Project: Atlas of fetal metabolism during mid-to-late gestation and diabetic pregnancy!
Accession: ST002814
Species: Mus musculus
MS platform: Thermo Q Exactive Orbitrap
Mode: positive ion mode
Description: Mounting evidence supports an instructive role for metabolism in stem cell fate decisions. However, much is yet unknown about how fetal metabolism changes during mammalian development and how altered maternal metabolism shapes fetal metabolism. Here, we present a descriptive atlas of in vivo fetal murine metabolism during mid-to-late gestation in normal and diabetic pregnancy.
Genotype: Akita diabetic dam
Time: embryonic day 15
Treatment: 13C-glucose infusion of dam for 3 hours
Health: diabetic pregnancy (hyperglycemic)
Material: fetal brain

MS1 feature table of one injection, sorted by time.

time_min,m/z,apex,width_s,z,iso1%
18.93,220.1814,6.9e3,576,-,-
18.93,96.9533,6.4e3,21,-,-
18.99,176.8998,6.6e4,24,-,-
18.99,198.9221,5.7e4,48,-,-
18.99,176.8684,4.3e4,24,-,-
18.99,176.9385,4.0e4,24,-,-
18.99,94.9190,3.9e4,17,-,-
18.99,94.9550,3.0e4,24,-,-
18.99,212.0586,2.9e4,14,-,-
18.99,160.8778,2.6e4,38,-,-
18.99,776.6097,2.2e4,38,-,-
18.99,740.6528,2.1e4,38,1,60
18.99,157.9791,1.9e4,76,-,-
18.99,700.6654,1.3e4,38,-,-
18.99,878.5649,1.3e4,28,-,-
18.99,598.6789,1.2e4,55,-,-
18.99,649.6885,1.2e4,28,-,-
18.99,600.7095,1.1e4,45,-,-
18.99,924.5885,7.8e3,21,-,-
19.05,232.0395,5.4e4,69,-,-
19.05,137.9798,3.6e4,97,-,-
19.05,678.6523,2.5e4,35,-,-
19.05,250.0081,1.2e4,65,-,-
19.05,750.6435,1.1e4,28,-,-
19.05,279.0920,1.0e4,83,-,-
19.05,669.6654,1.0e4,52,-,-
19.05,800.6218,8.7e3,24,-,-
19.05,702.6693,8.3e3,35,-,-
19.05,658.6747,8.1e3,21,-,-
19.05,591.7235,8.1e3,38,-,-
19.05,898.5461,7.6e3,45,-,-
19.05,880.5644,7.2e3,17,-,-
19.05,117.0658,6.6e3,236,-,-
19.05,147.1680,6.2e3,146,-,-
19.11,94.9413,1.2e4,41,-,-
19.11,278.0972,1.1e4,69,-,-
19.11,250.1555,1.0e4,59,-,-
19.11,922.5923,9.0e3,42,-,-
19.11,811.6124,8.1e3,38,-,-
19.11,128.0704,6.9e3,219,-,-
